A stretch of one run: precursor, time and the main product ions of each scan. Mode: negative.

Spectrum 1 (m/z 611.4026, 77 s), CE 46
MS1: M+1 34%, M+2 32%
|Peak m/z|INTENSITY|
|---:|---:|
|197.0186|0.50|
|255.2314|0.39|
|338.2566|0.33|
|409.9740|0.30|
|419.0550|0.29|
|472.9482|0.33|
|519.4723|1.00|
|520.4640|0.42|
|537.4663|0.47|
|594.9887|0.29|

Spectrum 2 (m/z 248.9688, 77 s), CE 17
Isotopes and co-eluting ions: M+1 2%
|Peak m/z|INTENSITY|
|---:|---:|
|118.9879|0.02|
|122.0347|0.01|
|146.0354|0.01|
|147.0048|0.01|
|157.9673|0.01|
|162.0288|0.01|
|190.0244|0.01|
|212.9788|0.01|
|229.0017|0.01|
|248.9686|1.00|

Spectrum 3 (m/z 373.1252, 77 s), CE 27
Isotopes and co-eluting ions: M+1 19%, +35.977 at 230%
|Peak m/z|INTENSITY|
|---:|---:|
|108.0194|0.72|
|136.0138|0.84|
|147.0426|0.26|
|150.0292|0.70|
|162.0286|0.22|
|163.0355|0.35|
|188.0438|0.67|
|298.0790|0.70|
|313.1025|1.00|
|314.1080|0.37|

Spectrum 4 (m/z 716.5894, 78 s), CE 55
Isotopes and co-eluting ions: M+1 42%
|Peak m/z|INTENSITY|
|---:|---:|
|100.0383|0.11|
|118.0483|0.37|
|130.0497|0.29|
|253.2143|0.29|
|255.2306|0.38|
|267.2299|0.12|
|337.3423|1.00|
|338.3490|0.16|
|365.3364|0.16|
|383.3491|0.21|

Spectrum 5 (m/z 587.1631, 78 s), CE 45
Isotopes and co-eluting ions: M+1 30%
|Peak m/z|INTENSITY|
|---:|---:|
|108.0199|0.32|
|150.0281|1.00|
|152.0377|0.32|
|162.0286|0.64|
|163.0361|0.31|
|165.0523|0.92|
|177.0536|0.75|
|270.0826|0.35|
|295.0526|0.32|
|322.0761|0.33|

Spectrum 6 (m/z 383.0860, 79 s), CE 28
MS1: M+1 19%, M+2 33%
|Peak m/z|INTENSITY|
|---:|---:|
|101.0210|0.63|
|136.0146|0.96|
|149.0935|0.62|
|153.0538|0.74|
|183.0056|0.59|
|186.0051|0.75|
|195.0636|0.57|
|200.9825|0.61|
|206.0541|0.73|
|325.1770|1.00|

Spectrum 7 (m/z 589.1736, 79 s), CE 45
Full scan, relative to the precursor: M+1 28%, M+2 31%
|Peak m/z|INTENSITY|
|---:|---:|
|123.0406|0.17|
|150.0268|0.37|
|151.0327|0.18|
|162.0285|0.33|
|163.0367|0.22|
|164.0444|0.34|
|165.0308|0.15|
|165.0524|1.00|
|175.0350|0.20|
|255.0619|0.19|

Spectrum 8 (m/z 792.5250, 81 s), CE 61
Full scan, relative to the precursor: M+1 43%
|Peak m/z|INTENSITY|
|---:|---:|
|168.0398|0.15|
|224.0654|0.03|
|255.2292|0.54|
|256.2325|0.10|
|257.2372|0.03|
|279.2296|1.00|
|280.2333|0.18|
|281.2454|0.49|
|282.2503|0.06|
|283.2579|0.02|

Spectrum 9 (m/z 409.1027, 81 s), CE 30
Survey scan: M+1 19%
|Peak m/z|INTENSITY|
|---:|---:|
|121.0243|0.43|
|150.0302|0.39|
|162.0274|0.66|
|172.0814|0.41|
|177.0504|0.36|
|187.0948|0.35|
|195.0620|0.50|
|281.0002|0.42|
|313.1046|1.00|
|314.1062|0.37|

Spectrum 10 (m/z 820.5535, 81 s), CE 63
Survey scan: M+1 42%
|Peak m/z|INTENSITY|
|---:|---:|
|168.0403|0.28|
|224.0653|0.06|
|255.2290|0.06|
|279.2296|1.00|
|280.2325|0.17|
|281.2450|0.39|
|282.2484|0.07|
|283.2596|0.42|
|284.2610|0.10|
|307.2585|0.07|

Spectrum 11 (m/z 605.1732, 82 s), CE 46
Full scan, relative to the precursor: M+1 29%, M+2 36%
|Peak m/z|INTENSITY|
|---:|---:|
|150.0297|0.17|
|162.0294|0.89|
|163.0345|0.15|
|165.0517|0.14|
|167.0642|0.13|
|177.0528|1.00|
|178.0554|0.21|
|270.0878|0.08|
|321.9675|0.07|
|381.0212|0.07|

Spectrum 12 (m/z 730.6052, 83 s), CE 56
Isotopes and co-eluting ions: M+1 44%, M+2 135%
|Peak m/z|INTENSITY|
|---:|---:|
|100.0370|0.47|
|118.0484|1.00|
|130.0481|0.54|
|150.0272|0.11|
|253.2139|0.12|
|255.2329|0.12|
|267.2299|0.11|
|351.3571|0.23|
|397.3658|0.15|
|440.4057|0.12|

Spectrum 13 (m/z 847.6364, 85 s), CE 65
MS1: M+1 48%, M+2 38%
|Peak m/z|INTENSITY|
|---:|---:|
|168.0401|1.00|
|169.0440|0.05|
|170.0426|0.02|
|283.2616|0.04|
|284.2634|0.04|
|305.2463|0.02|
|307.2593|0.02|

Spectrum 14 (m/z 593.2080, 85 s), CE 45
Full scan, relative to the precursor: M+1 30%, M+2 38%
|Peak m/z|INTENSITY|
|---:|---:|
|122.0340|0.18|
|147.0423|0.10|
|149.0222|0.18|
|149.0594|0.19|
|150.0307|0.45|
|165.0528|1.00|
|166.0577|0.17|
|180.0414|0.12|
|361.1602|0.25|
|362.1621|0.14|

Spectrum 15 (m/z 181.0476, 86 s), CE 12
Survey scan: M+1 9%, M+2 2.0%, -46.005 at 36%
|Peak m/z|INTENSITY|
|---:|---:|
|105.0318|1.00|
|106.0338|0.20|
|109.0260|0.06|
|116.9942|0.08|
|120.0190|0.07|
|121.0252|0.10|
|133.0047|0.13|
|133.0268|0.43|
|134.0312|0.12|
|151.0370|0.31|

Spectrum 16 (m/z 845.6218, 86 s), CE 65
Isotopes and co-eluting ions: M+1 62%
|Peak m/z|INTENSITY|
|---:|---:|
|168.0403|1.00|
|169.0439|0.05|
|283.2598|0.05|
|303.2258|0.02|
|305.2421|0.03|

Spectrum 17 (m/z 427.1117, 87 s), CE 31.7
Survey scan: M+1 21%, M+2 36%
|Peak m/z|INTENSITY|
|---:|---:|
|125.0953|0.69|
|235.9939|0.66|
|249.0511|0.68|
|315.0029|0.67|
|320.9883|0.71|
|322.0009|1.00|
|329.0924|0.81|
|340.9710|0.98|
|406.9550|0.91|
|408.9495|0.66|

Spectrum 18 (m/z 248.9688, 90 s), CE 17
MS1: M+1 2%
|Peak m/z|INTENSITY|
|---:|---:|
|112.0017|0.02|
|128.0079|0.03|
|156.0040|0.03|
|164.9933|0.02|
|178.0547|0.01|
|190.0195|0.02|
|194.0631|0.02|
|203.9800|0.03|
|207.0590|0.03|
|248.9682|1.00|

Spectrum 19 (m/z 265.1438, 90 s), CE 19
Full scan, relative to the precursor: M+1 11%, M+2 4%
|Peak m/z|INTENSITY|
|---:|---:|
|109.0260|0.07|
|111.0044|0.04|
|149.0552|0.05|
|190.0101|0.06|
|191.1022|0.08|
|201.0363|0.04|
|220.0335|0.06|
|233.0344|0.04|
|239.0745|0.07|
|265.1453|1.00|

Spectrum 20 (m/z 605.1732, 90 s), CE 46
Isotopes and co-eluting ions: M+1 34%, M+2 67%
|Peak m/z|INTENSITY|
|---:|---:|
|117.0333|0.11|
|145.0267|1.00|
|146.0303|0.09|
|162.0291|0.14|
|177.0514|0.10|
|283.0208|0.10|
|284.0274|0.36|
|285.0335|0.08|
|299.0515|0.53|
|300.0576|0.10|

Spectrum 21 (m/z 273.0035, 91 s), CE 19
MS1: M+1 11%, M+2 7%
|Peak m/z|INTENSITY|
|---:|---:|
|121.0284|0.08|
|134.0330|0.21|
|147.0410|0.06|
|149.0580|0.63|
|150.0614|0.10|
|175.0387|0.11|
|178.0237|0.09|
|193.0473|1.00|
|194.0500|0.27|
|273.0042|0.22|

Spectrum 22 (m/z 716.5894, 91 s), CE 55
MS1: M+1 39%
|Peak m/z|INTENSITY|
|---:|---:|
|118.0473|0.24|
|123.0428|0.13|
|162.0298|0.17|
|168.0396|0.14|
|253.2166|0.11|
|255.2264|0.24|
|265.2167|0.11|
|337.3441|1.00|
|338.3470|0.12|
|383.3486|0.38|

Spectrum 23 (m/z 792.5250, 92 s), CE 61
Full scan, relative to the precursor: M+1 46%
|Peak m/z|INTENSITY|
|---:|---:|
|168.0406|0.73|
|169.0430|0.04|
|224.0639|0.03|
|255.2281|0.73|
|256.2321|0.10|
|279.2290|1.00|
|280.2323|0.17|
|281.2440|0.50|
|282.2473|0.08|
|283.2628|0.05|

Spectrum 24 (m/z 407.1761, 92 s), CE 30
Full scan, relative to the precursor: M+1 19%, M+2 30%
|Peak m/z|INTENSITY|
|---:|---:|
|134.0232|0.31|
|150.0287|1.00|
|151.0396|0.38|
|163.0319|0.33|
|164.0508|0.32|
|165.0510|0.89|
|192.9832|0.32|
|195.0597|0.33|
|313.0829|0.40|
|313.1044|0.35|

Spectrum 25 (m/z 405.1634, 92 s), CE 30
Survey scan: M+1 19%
|Peak m/z|INTENSITY|
|---:|---:|
|135.0429|0.32|
|138.9992|0.29|
|162.0278|0.30|
|163.0345|0.59|
|165.0520|0.38|
|175.0351|0.31|
|178.0242|0.36|
|181.0470|0.97|
|185.0486|0.26|
|211.0578|1.00|

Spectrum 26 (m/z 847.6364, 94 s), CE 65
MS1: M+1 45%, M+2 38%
|Peak m/z|INTENSITY|
|---:|---:|
|168.0404|1.00|
|169.0433|0.06|
|305.2443|0.03|

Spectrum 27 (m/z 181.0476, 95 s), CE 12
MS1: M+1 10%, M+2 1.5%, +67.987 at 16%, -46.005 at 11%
|Peak m/z|INTENSITY|
|---:|---:|
|105.0321|1.00|
|106.0358|0.08|
|121.0249|0.06|
|133.0251|0.11|
|135.0446|0.04|
|138.0517|0.05|
|139.0478|0.05|
|151.0394|0.23|
|153.0435|0.04|
|157.0235|0.06|

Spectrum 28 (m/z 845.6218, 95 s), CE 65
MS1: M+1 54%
|Peak m/z|INTENSITY|
|---:|---:|
|168.0402|1.00|
|169.0434|0.04|
|283.2608|0.04|
|305.2452|0.03|
|797.6429|0.02|

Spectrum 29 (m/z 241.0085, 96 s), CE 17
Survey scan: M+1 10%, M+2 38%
|Peak m/z|INTENSITY|
|---:|---:|
|122.9701|0.53|
|143.0467|0.58|
|162.0280|0.55|
|179.0471|0.39|
|180.9859|0.69|
|195.0394|0.44|
|202.0402|0.41|
|214.0584|0.45|
|221.9933|0.41|
|226.0618|1.00|

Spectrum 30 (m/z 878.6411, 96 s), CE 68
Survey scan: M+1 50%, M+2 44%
|Peak m/z|INTENSITY|
|---:|---:|
|101.0216|1.00|
|113.0190|0.50|
|119.0322|0.43|
|283.2600|0.37|
|337.3426|0.94|
|338.3443|0.25|
|367.3442|0.38|
|438.3852|0.21|
|484.9786|0.22|
|512.9921|0.22|

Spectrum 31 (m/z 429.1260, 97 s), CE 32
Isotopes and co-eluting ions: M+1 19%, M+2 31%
|Peak m/z|INTENSITY|
|---:|---:|
|121.0276|0.59|
|154.9850|0.73|
|165.0515|0.57|
|189.0512|0.61|
|254.0035|0.66|
|268.0318|1.00|
|269.0396|0.56|
|329.0059|0.58|
|362.9629|0.62|
|364.9767|0.52|

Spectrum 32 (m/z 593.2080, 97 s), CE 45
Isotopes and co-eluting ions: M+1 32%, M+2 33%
|Peak m/z|INTENSITY|
|---:|---:|
|123.0413|0.29|
|150.0296|0.40|
|164.0441|0.27|
|165.0540|1.00|
|175.0350|0.23|
|279.2284|0.34|
|295.2219|0.23|
|361.1592|0.22|
|509.2133|0.45|
|541.4562|0.22|

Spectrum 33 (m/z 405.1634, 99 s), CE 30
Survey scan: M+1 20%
|Peak m/z|INTENSITY|
|---:|---:|
|135.0045|0.26|
|163.0321|0.50|
|177.0537|0.37|
|178.0194|0.36|
|179.0471|0.28|
|181.0463|1.00|
|196.0322|0.25|
|212.0398|0.26|
|227.0720|0.36|
|257.0817|0.45|

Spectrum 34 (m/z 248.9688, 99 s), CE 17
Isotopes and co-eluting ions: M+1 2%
|Peak m/z|INTENSITY|
|---:|---:|
|114.9994|0.01|
|125.0253|0.01|
|171.0775|0.01|
|173.0007|0.02|
|187.0744|0.02|
|190.0244|0.01|
|199.9828|0.01|
|216.1136|0.02|
|248.9683|1.00|

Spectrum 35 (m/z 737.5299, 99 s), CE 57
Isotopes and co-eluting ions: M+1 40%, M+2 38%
|Peak m/z|INTENSITY|
|---:|---:|
|168.0400|1.00|
|169.0434|0.03|
|687.5397|0.03|
|688.5366|0.02|

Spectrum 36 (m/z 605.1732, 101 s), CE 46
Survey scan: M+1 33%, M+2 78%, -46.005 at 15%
|Peak m/z|INTENSITY|
|---:|---:|
|145.0271|1.00|
|150.0282|0.15|
|162.0297|0.64|
|163.0343|0.18|
|165.0529|0.49|
|177.0529|0.91|
|191.0688|0.20|
|283.0192|0.17|
|284.0271|0.50|
|299.0512|0.49|

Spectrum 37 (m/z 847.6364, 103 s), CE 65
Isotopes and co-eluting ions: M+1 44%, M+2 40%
|Peak m/z|INTENSITY|
|---:|---:|
|168.0405|1.00|
|169.0427|0.03|
|797.6473|0.02|

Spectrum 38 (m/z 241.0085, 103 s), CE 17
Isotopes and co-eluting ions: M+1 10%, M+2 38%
|Peak m/z|INTENSITY|
|---:|---:|
|145.0610|0.19|
|150.9973|0.19|
|158.0242|0.29|
|163.0674|0.21|
|171.0423|0.21|
|178.0216|0.18|
|209.9306|0.21|
|214.0575|0.18|
|225.0517|0.36|
|226.0616|1.00|

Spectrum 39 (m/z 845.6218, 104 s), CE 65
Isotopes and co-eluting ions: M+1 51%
|Peak m/z|INTENSITY|
|---:|---:|
|168.0405|1.00|
|169.0431|0.03|
|283.2606|0.03|
|305.2435|0.02|

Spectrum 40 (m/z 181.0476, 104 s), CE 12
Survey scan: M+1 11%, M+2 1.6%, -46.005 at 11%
|Peak m/z|INTENSITY|
|---:|---:|
|105.0321|1.00|
|106.0372|0.09|
|112.9732|0.10|
|121.0279|0.06|
|125.0584|0.07|
|133.0257|0.41|
|135.0457|0.10|
|136.0138|0.07|
|151.0357|0.22|
|164.0098|0.08|

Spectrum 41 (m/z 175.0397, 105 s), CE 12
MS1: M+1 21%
|Peak m/z|INTENSITY|
|---:|---:|
|101.0027|0.10|
|102.9819|0.10|
|117.0016|0.09|
|119.0129|0.20|
|119.0480|0.08|
|127.0171|0.10|
|143.0132|0.04|
|149.0255|0.07|
|159.9990|0.04|
|175.0395|1.00|

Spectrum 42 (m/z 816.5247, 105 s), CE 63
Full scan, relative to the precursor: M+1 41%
|Peak m/z|INTENSITY|
|---:|---:|
|168.0399|1.00|
|224.0663|0.10|
|255.2286|0.40|
|279.2291|0.76|
|280.2302|0.09|
|281.2435|0.19|
|283.2592|0.14|
|303.2269|0.24|
|304.2316|0.07|
|305.2428|0.17|

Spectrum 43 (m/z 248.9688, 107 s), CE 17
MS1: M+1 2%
|Peak m/z|INTENSITY|
|---:|---:|
|111.0053|0.01|
|203.0015|0.01|
|248.9687|1.00|

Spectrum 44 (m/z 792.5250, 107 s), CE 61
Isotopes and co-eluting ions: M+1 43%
|Peak m/z|INTENSITY|
|---:|---:|
|168.0403|0.51|
|255.2290|0.52|
|256.2314|0.12|
|257.2335|0.02|
|279.2292|1.00|
|280.2328|0.28|
|281.2448|0.34|
|282.2482|0.05|
|283.2504|0.03|

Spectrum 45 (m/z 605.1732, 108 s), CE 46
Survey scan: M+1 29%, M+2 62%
|Peak m/z|INTENSITY|
|---:|---:|
|105.0320|0.25|
|117.0308|0.38|
|137.0255|0.36|
|145.0260|0.93|
|150.0312|0.38|
|162.0300|0.95|
|165.0504|0.71|
|174.0679|0.25|
|177.0535|1.00|
|299.0524|0.61|

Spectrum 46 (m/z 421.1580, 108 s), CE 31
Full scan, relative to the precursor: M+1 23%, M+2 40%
|Peak m/z|INTENSITY|
|---:|---:|
|121.0248|0.31|
|123.0357|0.42|
|127.0039|1.00|
|149.0222|0.42|
|150.0306|0.47|
|157.0522|0.44|
|167.0275|0.60|
|179.0858|0.35|
|355.9795|0.33|
|367.1543|0.32|

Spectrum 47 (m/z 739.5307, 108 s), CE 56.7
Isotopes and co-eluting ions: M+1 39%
|Peak m/z|INTENSITY|
|---:|---:|
|122.9817|0.04|
|136.0139|0.02|
|168.0403|1.00|
|169.0434|0.11|
|170.0449|0.05|
|255.2304|0.09|
|279.2289|0.14|
|281.2418|0.03|
|687.5353|0.02|
|688.5427|0.03|

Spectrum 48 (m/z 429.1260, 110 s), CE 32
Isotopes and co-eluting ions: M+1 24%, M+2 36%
|Peak m/z|INTENSITY|
|---:|---:|
|125.0944|1.00|
|147.0425|0.10|
|156.0555|0.08|
|165.0517|0.15|
|170.0897|0.09|
|187.0945|0.96|
|188.0993|0.10|
|261.1292|0.10|
|263.9993|0.09|
|268.0332|0.30|

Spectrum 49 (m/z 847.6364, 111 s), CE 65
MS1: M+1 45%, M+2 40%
|Peak m/z|INTENSITY|
|---:|---:|
|168.0405|1.00|
|169.0439|0.05|

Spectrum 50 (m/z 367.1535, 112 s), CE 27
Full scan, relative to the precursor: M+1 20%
|Peak m/z|INTENSITY|
|---:|---:|
|111.0402|0.08|
|160.0135|0.08|
|183.0062|0.10|
|211.0726|0.08|
|231.1356|0.07|
|242.9828|0.08|
|251.0223|0.08|
|291.1220|0.07|
|311.1643|0.20|
|367.1535|1.00|

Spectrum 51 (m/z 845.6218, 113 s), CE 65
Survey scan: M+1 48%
|Peak m/z|INTENSITY|
|---:|---:|
|168.0404|1.00|
|169.0438|0.04|
|283.2588|0.02|
|305.2441|0.03|

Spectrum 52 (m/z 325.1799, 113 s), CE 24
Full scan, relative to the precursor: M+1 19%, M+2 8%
|Peak m/z|INTENSITY|
|---:|---:|
|183.0074|0.54|
|184.0177|0.10|
|185.0040|0.08|
|185.1133|0.08|
|197.0238|0.09|
|238.0478|0.09|
|267.0533|0.09|
|295.0586|0.20|
|310.0789|0.09|
|325.1788|1.00|

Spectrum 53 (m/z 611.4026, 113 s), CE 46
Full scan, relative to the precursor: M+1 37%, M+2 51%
|Peak m/z|INTENSITY|
|---:|---:|
|117.0312|0.06|
|145.0266|1.00|
|146.0301|0.06|
|163.0367|0.08|
|268.0351|0.09|
|269.0417|0.88|
|270.0454|0.09|
|413.0827|0.05|
|431.0926|0.06|
|432.0945|0.03|

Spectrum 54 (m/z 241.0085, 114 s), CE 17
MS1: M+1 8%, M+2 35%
|Peak m/z|INTENSITY|
|---:|---:|
|137.0191|0.60|
|161.0562|0.29|
|181.1546|0.57|
|197.0803|0.50|
|199.1602|0.38|
|201.9859|0.44|
|202.0044|0.30|
|225.1455|1.00|
|226.0607|0.50|
|227.0621|0.36|

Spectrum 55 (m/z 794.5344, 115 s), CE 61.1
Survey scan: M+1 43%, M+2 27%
|Peak m/z|INTENSITY|
|---:|---:|
|168.0404|0.95|
|169.0438|0.06|
|224.0665|0.09|
|255.2291|0.78|
|256.2334|0.21|
|279.2297|0.46|
|280.2320|0.26|
|281.2448|1.00|
|282.2477|0.19|
|283.2608|0.07|

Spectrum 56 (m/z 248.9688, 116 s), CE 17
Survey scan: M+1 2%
|Peak m/z|INTENSITY|
|---:|---:|
|119.0252|0.02|
|129.0002|0.01|
|129.0128|0.04|
|137.9905|0.02|
|139.0237|0.02|
|140.9871|0.02|
|153.0440|0.02|
|194.0194|0.02|
|236.0208|0.02|
|248.9680|1.00|

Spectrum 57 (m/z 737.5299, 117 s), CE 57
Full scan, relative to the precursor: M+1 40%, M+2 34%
|Peak m/z|INTENSITY|
|---:|---:|
|168.0403|1.00|
|169.0445|0.05|
|687.5355|0.04|

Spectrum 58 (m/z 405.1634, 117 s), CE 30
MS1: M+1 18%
|Peak m/z|INTENSITY|
|---:|---:|
|108.9860|1.00|
|130.0027|0.63|
|150.9957|0.53|
|160.0131|0.87|
|165.0558|0.74|
|181.0444|0.78|
|203.1169|0.69|
|211.0590|0.78|
|226.0449|0.62|
|307.0074|0.49|

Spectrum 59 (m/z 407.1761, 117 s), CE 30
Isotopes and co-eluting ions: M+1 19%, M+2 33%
|Peak m/z|INTENSITY|
|---:|---:|
|120.0187|0.25|
|149.0174|0.24|
|150.0301|0.30|
|163.0372|0.31|
|164.0427|0.24|
|165.0525|1.00|
|176.0433|0.22|
|181.0471|0.27|
|194.0558|0.26|
|241.0054|0.24|

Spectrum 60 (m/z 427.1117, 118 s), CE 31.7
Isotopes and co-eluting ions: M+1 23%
|Peak m/z|INTENSITY|
|---:|---:|
|111.0438|0.45|
|125.0135|0.42|
|165.0559|0.61|
|167.1067|0.43|
|204.0027|0.42|
|218.9819|0.57|
|221.1502|0.43|
|293.0696|0.55|
|302.9865|0.44|
|369.1660|1.00|

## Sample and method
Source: Homo sapiens
Mass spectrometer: Agilent 6550 QTOF
Preparation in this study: Chloroform-methanol (2:1) extraction split into aqueous and organic fractions, reconstituted in methanol-water with reserpine internal standard; HILIC and RPLC on Agilent 6550 Q-TOF, positive and negative ionization.
Study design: Case-control metabolomics of follicular fluid from women undergoing IVF, comparing women with unexplained infertility to controls whose male partners had abnormal semen parameters. Samples were analysed by HILIC and reversed-phase LC-MS/MS in positive and negative modes.
Clinical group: unexplained infertility
Material: follicular fluid
Method: HILIC negative mode
Run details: sample source: Follicular fluid
Title: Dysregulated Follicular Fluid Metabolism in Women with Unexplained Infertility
